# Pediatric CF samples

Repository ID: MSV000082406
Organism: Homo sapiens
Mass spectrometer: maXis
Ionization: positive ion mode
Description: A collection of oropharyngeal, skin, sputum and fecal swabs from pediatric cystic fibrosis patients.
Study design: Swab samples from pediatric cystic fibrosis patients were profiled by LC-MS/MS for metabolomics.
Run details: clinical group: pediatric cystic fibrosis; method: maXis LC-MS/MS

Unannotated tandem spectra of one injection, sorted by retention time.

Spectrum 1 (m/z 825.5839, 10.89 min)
masses = [121.1013,135.0806,149.0588,177.1165,187.1510,215.1381,215.1686,283.2635,288.1497,309.1654,352.1814,385.2354,565.4112,691.3708,699.4636,822.5370,823.0873,823.5004,823.5453,823.5811,823.6665,825.5898];
heights = [6,7,6,6,6,8,6,12,7,6,11,6,7,6,6,10,7,6,10,11,10,100];

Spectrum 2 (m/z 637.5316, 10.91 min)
masses = [109.0639,116.9557,127.1060,147.0782,149.1346,180.1087,199.1669,272.2136,278.2179,284.2702,307.2700,325.1999,326.2026,337.1014,338.1085,385.2416,408.3071,423.2661,634.5137,635.4742,635.5087,637.5385];
heights = [7,6,5,5,9,5,6,6,5,5,7,41,7,26,10,8,5,5,11,14,13,100];

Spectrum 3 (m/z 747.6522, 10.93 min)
masses = [113.1323,125.0972,133.0886,177.1113,227.2342,233.1734,262.2527,263.2557,264.2616,283.1706,309.2769,310.2817,311.2834,433.2878,545.4982,705.5208,739.4968,744.5186,745.1817,745.5241,745.6107,745.8350];
heights = [2,2,3,3,2,2,2,2,2,2,100,28,3,2,2,1,2,3,5,7,2,4];

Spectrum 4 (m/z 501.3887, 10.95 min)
masses = [136.1236,157.1006,217.1198,227.1956,258.1454,261.1060,301.1634,365.1521,407.3688,499.3639,501.3916];
heights = [6,6,13,5,5,5,5,6,7,6,100];

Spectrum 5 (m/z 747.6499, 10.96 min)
masses = [133.0840,177.1115,250.2532,262.2511,263.2492,271.2568,283.2606,309.2769,310.2816,311.2910,413.3383,465.3736,469.2849,496.8199,544.5049,545.5083,743.5540,744.5665,744.8441,745.1791,745.5280,747.6564];
heights = [2,2,3,3,3,2,2,100,39,4,2,4,2,2,2,2,2,4,4,4,8,6];

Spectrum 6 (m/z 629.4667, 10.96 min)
masses = [91.0598,134.0891,147.1232,151.1134,161.1331,233.0757,247.8238,261.1779,283.2629,284.2647,301.1787,307.2586,315.1527,317.1780,325.1947,345.2021,346.2011,347.2142,609.7636,626.4684,627.4726,629.4699];
heights = [9,9,11,10,14,39,12,14,83,15,11,11,14,35,17,100,15,34,10,13,24,80];

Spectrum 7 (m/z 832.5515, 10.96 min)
masses = [117.0899,135.1027,139.1140,161.1326,195.1530,233.1742,247.2045,277.2119,283.1749,309.2762,310.2764,365.1349,549.4391,634.5666,763.6088,764.5646,765.5714,766.5581,771.5708,829.5421,829.6384,830.5744];
heights = [6,5,8,6,5,6,5,7,5,100,14,6,6,10,6,70,30,6,5,9,11,50];

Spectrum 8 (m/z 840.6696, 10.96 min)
masses = [165.1255,177.1502,189.1197,227.1400,227.1989,228.2060,283.2625,337.1107,364.2089,365.1395,501.3984,502.3940,521.3377,527.3972,775.5743,777.5663,795.5762,836.6270,837.6533,838.5856,838.6458,840.6607];
heights = [7,6,7,6,100,14,8,8,7,12,9,7,6,7,7,7,13,11,10,9,16,42];

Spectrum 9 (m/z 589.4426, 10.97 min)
masses = [127.0360,201.1563,249.1487,302.1783,303.1512,303.1894,305.1708,306.1776,307.1729,311.2073,319.2018,333.1830,333.2052,334.2093,453.2956,488.4096,503.4052,586.4598,587.4369,587.5082,587.5447,589.4399];
heights = [4,3,5,4,8,5,100,24,5,4,5,5,8,3,3,5,4,4,18,5,7,41];

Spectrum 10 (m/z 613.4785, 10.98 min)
masses = [107.0851,183.1065,222.1345,223.1349,233.1132,277.1795,316.1810,327.1942,329.2077,330.2128,331.2135,341.2044,343.2224,345.2064,411.3618,609.7482,610.0782,610.4211,611.0713,611.4564,611.5012,613.4792];
heights = [5,5,6,6,14,7,6,13,100,23,6,6,5,5,8,9,13,10,6,14,16,19];

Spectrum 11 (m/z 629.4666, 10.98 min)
masses = [150.1315,161.1370,233.0766,234.0790,243.1312,283.2610,284.2655,307.2223,317.1764,319.1878,325.1956,331.2166,343.1839,344.2000,345.2010,346.2081,347.2208,355.0632,371.2393,563.5005,609.7455,627.4697];
heights = [7,7,34,8,8,100,17,7,9,21,19,7,14,7,77,13,34,8,9,7,8,16];

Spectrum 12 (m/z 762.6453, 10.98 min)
masses = [111.1188,133.0887,233.0652,233.1033,267.1534,283.1741,283.2615,284.2675,289.2545,307.2611,308.2731,309.2758,323.2599,324.2571,337.1010,367.2038,445.2360,476.2595,629.4534,759.5703,759.6216,762.6461];
heights = [3,4,2,2,2,2,100,9,2,17,3,5,3,2,7,2,2,2,3,3,2,2];

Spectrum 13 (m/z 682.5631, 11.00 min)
masses = [157.1235,175.1501,183.1030,195.1354,233.1111,257.1397,283.2628,333.2065,337.1043,338.1097,365.1353,366.1361,367.1407,371.2516,401.2329,427.1980,428.2884,679.5469,680.4584,680.4893,680.5517,682.5698];
heights = [3,3,5,5,6,3,3,3,39,23,100,30,5,4,11,5,3,25,5,5,14,96];

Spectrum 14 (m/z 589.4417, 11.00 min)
masses = [111.1208,119.0888,141.1248,147.1174,158.1094,193.1276,195.1183,217.1222,277.1331,283.2118,283.2616,303.1677,305.1744,306.1755,335.2007,411.3636,445.3623,500.4315,586.4579,587.4394,587.5535,589.4398];
heights = [14,10,9,11,9,9,8,11,22,8,7,9,100,18,8,16,9,10,11,46,23,80];

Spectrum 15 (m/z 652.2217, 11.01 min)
masses = [139.1123,153.1464,172.0798,212.1035,227.1275,254.1410,255.2298,268.2105,337.1021,338.1095,339.1123,340.1778,345.2001,367.2236,371.2368,438.7890,440.3700,537.3427,589.4623,649.4662,649.5695,650.4697];
heights = [2,1,2,2,2,1,3,2,100,15,3,1,1,1,2,1,2,2,1,11,1,4];

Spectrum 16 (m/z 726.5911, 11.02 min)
masses = [109.0652,117.0898,151.0746,227.1229,244.1679,251.1629,262.2464,329.2485,354.2100,379.2287,398.4130,401.2542,438.2968,445.2558,447.2917,503.3257,521.3998,621.4121,720.8882,723.5702,724.5755,726.5889];
heights = [3,3,3,3,3,5,6,4,3,3,3,4,3,6,4,3,3,3,3,36,22,100];

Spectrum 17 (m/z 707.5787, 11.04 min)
masses = [189.0320,195.0941,216.1870,227.2031,228.2019,309.2728,310.2784,313.2910,337.1053,365.1346,365.2308,366.1388,367.1390,395.2697,427.2057,453.2958,619.4376,704.5216,705.4891,705.5316,705.6348,707.5763];
heights = [2,2,2,10,2,8,4,2,5,69,2,20,6,2,2,3,2,3,6,5,3,100];

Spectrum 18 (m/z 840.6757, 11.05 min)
masses = [165.1283,227.2005,228.2029,247.2000,255.1708,271.2218,271.2683,280.2675,283.2630,287.2517,331.2076,349.2581,359.2885,407.3272,415.2460,458.2938,501.3896,795.5746,837.5984,838.5668,838.6203,840.6796];
heights = [6,100,15,5,6,6,6,6,12,8,5,5,5,5,5,5,7,6,8,5,7,41];

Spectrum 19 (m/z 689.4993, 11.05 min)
masses = [105.0887,229.1549,271.2585,283.2586,295.2493,339.3236,346.2254,375.2024,403.2440,404.2348,405.2260,405.2636,406.2325,406.2676,430.3400,443.3468,495.4018,517.3742,629.4431,685.5419,686.4940,687.4909];
heights = [23,35,24,41,22,34,25,22,29,24,39,54,41,55,22,22,26,25,75,24,57,100];

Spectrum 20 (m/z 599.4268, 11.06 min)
masses = [133.0968,145.0984,151.1115,153.0906,179.1042,201.0912,225.1655,301.1771,315.1589,317.1775,319.1863,343.2268,345.2339,365.1406,411.3580,412.3520,412.3851,443.3467,444.3558,445.3506,485.3557,599.4230];
heights = [5,7,9,5,6,6,4,6,9,10,100,6,4,5,16,4,5,78,21,4,19,6];

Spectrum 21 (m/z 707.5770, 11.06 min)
masses = [120.0605,121.1109,139.1039,158.9495,195.1082,227.1999,251.1526,264.1284,309.2838,310.2780,311.2881,337.1013,365.1350,366.1337,373.2075,447.3194,563.4347,703.5438,704.5240,705.5197,705.5635,707.5780];
heights = [2,2,2,2,3,9,2,2,3,3,4,2,61,15,2,2,2,2,3,5,4,100];

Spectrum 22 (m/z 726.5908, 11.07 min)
masses = [116.1141,167.0993,173.1354,262.2519,279.1893,280.2609,283.2609,284.2645,285.2679,313.2038,359.3099,412.2884,417.2255,425.3475,525.3425,528.5118,546.5153,590.4031,709.5788,723.5688,724.5692,726.5899];
heights = [6,5,5,14,5,6,12,5,7,7,5,5,5,5,7,6,7,5,5,76,49,100];

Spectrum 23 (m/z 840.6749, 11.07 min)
masses = [97.0898,99.0813,133.0873,175.1307,209.1187,221.1365,226.9532,227.1989,228.2045,229.2219,241.1758,272.2234,283.2614,284.2636,310.2736,364.2599,501.3731,621.4399,796.5567,838.5809,838.7013,840.6684];
heights = [4,4,11,7,4,6,4,100,13,4,4,6,13,6,5,5,4,5,4,5,4,18];

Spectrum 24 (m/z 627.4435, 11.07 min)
masses = [97.0564,115.0735,117.0912,155.1083,157.1235,175.1315,205.0804,215.1473,233.1782,273.1918,279.1913,279.2267,307.2567,331.2138,389.2580,447.2898,505.3380,563.3742,564.3725,619.4026,621.4218,625.4786];
heights = [28,65,100,29,63,43,28,38,54,37,48,27,26,30,51,79,55,89,26,29,73,49];

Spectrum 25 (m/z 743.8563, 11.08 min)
masses = [115.0768,117.0909,157.1203,175.1327,186.1236,233.1743,269.0980,273.1943,291.2166,309.2770,389.2566,447.2926,456.3176,544.5018,562.5139,563.3794,621.4182,724.5725,725.5854,737.5004,738.4928,741.5186];
heights = [10,25,12,18,9,15,12,10,11,100,17,19,9,12,19,11,15,10,15,14,12,15];

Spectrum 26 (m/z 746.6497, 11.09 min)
masses = [89.0585,117.0905,233.1810,269.0959,309.2788,310.2825,311.2831,331.2087,380.2399,389.2439,447.2946,496.3342,554.3622,563.3690,584.4018,737.5028,743.5080,743.5525,743.6105,744.5460,744.8382,746.6462];
heights = [3,3,3,5,100,22,3,3,3,4,5,4,3,7,3,4,3,5,3,12,14,7];

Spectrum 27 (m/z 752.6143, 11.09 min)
masses = [131.0686,169.1222,175.1098,218.1059,227.1210,227.1988,228.2067,253.1425,309.2793,310.2817,320.8640,397.2880,411.3560,425.2475,471.3009,553.3921,689.4753,748.5197,749.5201,749.6009,750.5408,752.6124];
heights = [3,3,3,3,3,100,8,3,8,4,4,3,3,3,3,3,3,3,7,4,5,81];

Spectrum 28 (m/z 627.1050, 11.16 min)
masses = [115.0747,117.0908,157.1211,175.1324,186.1238,215.1424,233.1728,273.1885,291.2137,313.1967,331.2057,387.2314,389.2478,409.2679,445.2798,447.2940,505.3328,506.3399,563.3735,621.4168,624.4741,625.4858];
heights = [29,69,52,100,40,28,64,36,37,39,31,25,92,27,33,77,85,27,65,86,35,26];

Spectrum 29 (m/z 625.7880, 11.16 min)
masses = [115.0736,117.0903,157.1204,175.1331,186.1255,215.1436,233.1720,291.2148,313.2045,331.2077,389.2501,438.2834,438.7950,445.2736,447.2930,496.3285,503.3210,505.3356,563.3764,621.4169,622.4253,623.4679];
heights = [26,41,30,66,22,19,55,46,23,23,65,34,20,21,100,21,33,51,54,54,27,25];

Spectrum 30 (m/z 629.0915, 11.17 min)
masses = [117.0899,157.1227,175.1333,233.1736,283.2610,307.2596,323.2586,371.2456,389.2499,409.2671,438.2798,445.2800,447.2890,467.3071,505.3330,506.3369,525.3353,563.3715,621.4182,622.4294,627.4619,629.0934];
heights = [32,18,22,27,100,17,15,15,51,16,17,18,37,17,36,15,15,43,28,17,29,58];

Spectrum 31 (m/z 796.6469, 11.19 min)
masses = [117.0900,133.0847,149.1274,183.2081,226.9517,227.1988,228.2008,271.2627,283.2666,307.1582,310.2866,325.2033,337.1026,389.1957,459.2660,483.3681,493.3864,744.8536,793.5114,793.5605,794.5411,796.6423];
heights = [4,4,5,7,10,100,11,5,6,5,4,6,8,4,4,4,11,4,6,5,4,52];

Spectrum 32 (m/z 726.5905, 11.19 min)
masses = [115.0739,165.0913,227.1252,262.2527,263.2547,280.2610,283.2735,397.3820,445.2616,493.3891,499.3669,528.5142,530.5334,546.5219,547.5248,661.4782,691.5198,708.5919,709.5780,723.5731,724.5776,726.5950];
heights = [5,5,6,100,14,12,7,4,5,4,4,5,5,17,6,8,4,9,5,38,15,54];

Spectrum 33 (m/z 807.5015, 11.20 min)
masses = [283.2632,284.2690,337.1028,338.1089,381.2590,382.2615,493.3850,494.3878,495.3892,803.5565];
heights = [5,1,34,5,4,1,100,30,5,1];

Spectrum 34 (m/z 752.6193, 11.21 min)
masses = [133.0883,137.0956,226.9504,227.1669,227.2005,228.2051,229.2090,247.2018,271.2243,283.2634,291.2371,295.2561,359.2830,412.3667,469.2934,539.4340,748.5590,749.5813,750.5314,750.5829,750.6182,752.6104];
heights = [4,4,4,3,100,16,3,3,3,10,3,3,4,2,3,3,4,20,3,5,5,46];

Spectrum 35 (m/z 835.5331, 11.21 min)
masses = [117.0881,177.1227,233.1774,309.2772,310.2843,346.1723,365.1344,366.1381,367.1490,381.2631,493.3857,493.6815,494.3905,495.3898,563.3861,652.5881,749.4799,764.5448,832.7114,833.5715,833.6348,833.7143];
heights = [2,1,1,4,1,2,68,14,3,5,100,2,33,6,1,1,1,2,2,1,2,2];

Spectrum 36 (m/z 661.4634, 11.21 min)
masses = [179.0678,195.1194,197.0801,225.0759,226.0780,227.0781,227.1980,228.2059,233.0811,283.2575,309.2764,310.2821,347.2207,376.2125,377.2240,403.2531,489.3128,549.3381,601.4421,658.4949,659.4659,661.4678];
heights = [7,7,6,43,8,6,34,7,8,9,81,38,9,5,8,14,9,16,20,17,58,100];

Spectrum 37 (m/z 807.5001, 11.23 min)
masses = [283.2619,284.2661,337.1035,338.1073,339.1049,381.2574,382.2580,493.3845,494.3884,495.3883];
heights = [3,1,31,7,1,4,1,100,27,4];

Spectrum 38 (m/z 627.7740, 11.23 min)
masses = [115.0759,117.0899,157.1209,175.1322,186.1236,233.1747,291.2159,307.2621,313.1985,331.2097,380.2431,389.2482,409.2605,438.2833,447.2904,467.3092,496.3308,505.3309,563.3741,621.4169,622.4191,625.4962];
heights = [20,42,32,61,34,95,22,24,25,24,19,43,24,25,100,20,22,75,66,74,28,24];

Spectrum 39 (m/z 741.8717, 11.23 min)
masses = [117.0901,157.1229,175.1314,186.1243,233.1736,244.1657,291.2147,302.2029,309.2799,407.3073,438.2840,447.2931,467.3095,505.3283,525.3454,525.8463,563.3776,621.4182,679.4585,737.4953,739.5450,739.5912];
heights = [100,89,93,34,86,35,54,27,27,23,38,39,49,37,26,25,40,49,54,44,24,31];

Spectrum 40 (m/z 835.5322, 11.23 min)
masses = [100.1142,107.0851,226.9516,233.1737,309.2776,310.2841,364.1746,365.1349,366.1353,367.1482,369.2585,381.2625,481.3159,493.3865,494.3878,495.3869,549.4366,553.3692,832.5845,833.6169,833.6876,835.5283];
heights = [3,1,2,2,12,2,2,77,19,2,1,3,2,100,28,5,2,1,3,2,3,2];

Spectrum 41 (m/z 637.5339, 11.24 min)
masses = [136.1196,147.1135,171.1163,192.1390,195.1001,199.0005,219.2065,283.2630,284.2689,293.1755,325.2004,326.2008,337.1056,338.1079,357.2255,385.2338,411.3613,412.3704,493.3875,634.5204,635.5201,637.5347];
heights = [2,3,1,1,2,1,1,2,3,2,9,2,6,3,2,1,5,3,2,2,26,100];

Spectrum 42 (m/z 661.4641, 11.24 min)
masses = [161.0993,163.0716,225.0781,227.1996,243.0880,309.2764,310.2771,347.2104,377.2268,379.1908,403.2391,404.2391,463.3605,489.3438,546.3759,549.3292,596.4292,601.4487,658.4980,658.5607,659.4647,661.4678];
heights = [7,11,19,62,10,100,14,13,10,7,16,8,8,7,11,11,8,13,25,8,77,90];

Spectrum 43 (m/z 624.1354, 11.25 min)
masses = [115.0748,117.0918,157.1214,175.1338,186.1215,227.1978,233.1742,273.1844,291.2140,331.2085,371.2388,387.2294,389.2517,438.2865,447.2940,448.2919,505.3351,506.3351,561.3638,563.3749,621.4182,622.4305];
heights = [27,57,50,72,24,26,100,29,23,32,24,23,74,22,80,35,72,26,28,74,82,21];

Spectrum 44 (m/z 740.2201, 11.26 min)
masses = [115.0741,117.0903,157.1234,175.1315,186.1232,195.1505,215.1569,233.1734,234.1760,244.1704,273.1940,291.2162,389.2469,407.2939,438.2769,447.2940,467.3046,505.3279,563.3766,621.4218,679.4543,737.5009];
heights = [16,34,37,100,24,19,37,65,21,17,19,38,31,14,22,44,16,34,44,40,26,34];

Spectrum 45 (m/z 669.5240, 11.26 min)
masses = [193.0838,193.1235,205.1238,223.1473,228.2011,282.2701,323.2598,325.1950,361.2359,365.1337,371.2304,383.2151,385.2350,387.2225,387.2441,488.3729,600.4436,603.4528,666.5206,667.4822,667.5389,669.5259];
heights = [4,5,4,5,9,4,8,7,4,19,5,8,10,5,7,4,5,5,5,11,11,100];

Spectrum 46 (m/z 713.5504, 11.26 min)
masses = [120.0876,201.1582,227.2041,228.1761,250.1434,255.0548,283.2604,309.1880,323.2571,338.0945,341.1280,377.3871,410.2673,497.3551,643.4778,645.4697,692.6327,709.6013,710.5426,711.5194,711.5702,713.5429];
heights = [4,6,5,5,4,4,7,4,14,6,4,4,4,6,4,5,6,7,5,4,6,100];

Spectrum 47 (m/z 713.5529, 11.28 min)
masses = [138.1356,211.1354,224.0350,226.1187,227.2031,228.2014,255.0613,261.2261,283.2636,284.2747,323.2592,324.2633,337.1224,429.2617,431.2724,629.0848,676.5154,709.5861,710.5779,711.5107,711.5744,713.5504];
heights = [3,4,3,3,5,4,4,3,8,6,11,4,4,3,3,3,5,4,7,7,6,100];

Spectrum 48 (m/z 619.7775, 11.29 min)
masses = [115.0766,117.0890,118.0948,147.0167,165.1318,175.1305,221.1572,227.2005,231.1618,233.1741,307.1901,331.2099,339.1925,363.2724,371.2433,389.2542,447.2969,505.3401,563.3815,616.4468,617.4518,617.4960];
heights = [15,10,14,10,14,27,12,100,15,17,10,11,10,10,10,18,16,16,22,11,12,13];

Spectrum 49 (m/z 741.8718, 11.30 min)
masses = [115.0743,117.0908,157.1231,175.1324,186.1240,215.1430,233.1746,273.1843,291.2109,349.2591,389.2484,438.2874,447.2941,467.3063,496.8322,505.3341,563.3726,621.4182,679.4568,737.5103,738.5110,739.5779];
heights = [26,96,35,100,20,41,70,19,22,22,23,22,27,28,20,48,32,30,39,28,19,26];

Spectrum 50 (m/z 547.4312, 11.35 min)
masses = [108.0919,109.0620,135.0809,147.0104,174.0729,183.0751,217.1227,225.1547,233.0809,235.1293,236.1297,247.1716,249.1091,261.1328,321.2061,330.8777,337.1000,341.1642,405.2538,544.4004,545.4252,547.4389];
heights = [7,10,6,8,7,7,7,7,7,100,13,7,15,7,8,7,7,9,10,16,11,36];

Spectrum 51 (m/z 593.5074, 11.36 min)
masses = [101.0622,123.0751,125.0914,148.1147,165.1266,167.0958,169.1261,173.0924,183.0993,191.1356,229.1214,253.1354,267.1509,277.1876,285.2770,295.2271,311.1969,336.2619,365.1469,590.4423,591.4650,593.5037];
heights = [9,6,6,6,14,6,6,7,12,6,7,8,9,6,9,10,7,7,6,8,41,100];

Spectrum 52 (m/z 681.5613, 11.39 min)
masses = [133.1017,139.0728,141.0913,151.1096,223.1307,233.1536,268.1615,283.2595,284.2655,285.2698,337.1028,338.1055,361.2334,365.1348,366.1362,367.1384,399.2165,401.2290,677.5458,678.5315,679.5488,681.5624];
heights = [2,2,2,2,2,2,2,5,4,3,37,9,8,90,24,8,4,6,2,4,11,100];

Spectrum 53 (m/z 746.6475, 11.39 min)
masses = [115.0749,309.2777,310.2791,380.2405,389.2492,409.2559,438.2871,438.7879,447.2891,467.8081,496.3290,505.3329,525.3516,554.3647,563.3778,583.3900,679.4625,737.5022,738.4990,743.5586,744.5605,744.8423];
heights = [6,100,22,6,8,5,11,5,7,10,9,7,5,5,6,9,8,6,9,9,9,22];

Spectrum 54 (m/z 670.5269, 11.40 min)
masses = [131.1246,177.1638,228.2039,283.2611,323.2538,325.1949,326.2093,361.1965,361.2460,365.1352,371.2497,383.2162,385.2336,387.2104,387.2496,389.2268,402.2599,467.3069,558.3738,667.5271,668.4841,670.5302];
heights = [6,9,7,6,8,18,8,8,7,16,8,18,7,8,28,7,6,7,6,9,10,100];

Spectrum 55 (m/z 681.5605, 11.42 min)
masses = [151.1054,153.0899,243.0970,249.1460,283.2632,284.2666,285.2676,337.1038,338.1078,339.1056,343.2283,361.2357,362.2402,365.1328,366.1389,367.1414,379.2538,399.2076,401.2316,678.5300,679.5458,681.5618];
heights = [2,2,2,2,2,7,3,37,5,3,2,6,2,100,21,4,2,2,8,4,11,91];

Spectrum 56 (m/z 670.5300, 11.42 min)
masses = [194.1239,233.0752,307.2594,323.2529,325.2022,338.2223,343.2203,365.1350,366.1352,383.2276,386.2362,387.2194,387.2510,389.2404,399.3243,425.3205,629.4565,649.7699,667.4843,667.5635,668.5012,670.5283];
heights = [4,7,4,11,7,4,7,12,7,5,6,7,10,7,4,6,4,4,17,8,10,100];

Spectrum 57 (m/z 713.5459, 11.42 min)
masses = [125.0917,126.1018,163.1106,165.0527,227.1965,228.1995,229.2046,234.0727,283.2526,317.2060,367.1357,401.2304,411.3426,429.2599,643.4658,694.6648,709.5859,710.4542,710.5054,710.5774,711.5471,713.5496];
heights = [5,5,5,6,6,8,7,8,7,7,7,21,5,18,16,7,12,5,7,5,7,100];

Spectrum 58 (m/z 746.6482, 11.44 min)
masses = [99.0814,309.2775,310.2808,332.2063,380.2444,389.2528,429.2794,438.2881,447.2915,467.8087,496.3270,496.8261,505.3380,525.3458,525.8538,583.3866,621.4267,679.4559,738.4885,743.5831,744.5533,744.8435];
heights = [4,100,23,4,3,8,4,9,7,7,4,5,6,8,6,7,5,4,4,8,4,33];

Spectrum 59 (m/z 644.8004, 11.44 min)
masses = [115.0758,117.0905,157.1245,175.1328,177.1100,233.1690,331.2197,337.1014,337.2373,357.2014,387.2350,389.2504,409.2666,445.2693,447.2902,503.3192,505.3307,529.4141,554.3671,563.3658,621.4119,641.5423];
heights = [66,76,48,73,40,57,56,44,51,40,58,89,56,56,79,46,100,51,48,90,54,43];

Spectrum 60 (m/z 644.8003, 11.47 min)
masses = [99.0801,115.0747,117.0900,151.1084,157.0963,159.1362,175.1331,215.1708,233.0749,233.1766,291.2237,302.2079,409.2610,445.2794,447.2826,503.3255,505.3280,506.3326,563.3769,563.4254,619.4010,621.4199];
heights = [21,27,100,21,29,29,22,20,38,49,36,20,34,50,35,27,63,24,50,20,31,41];
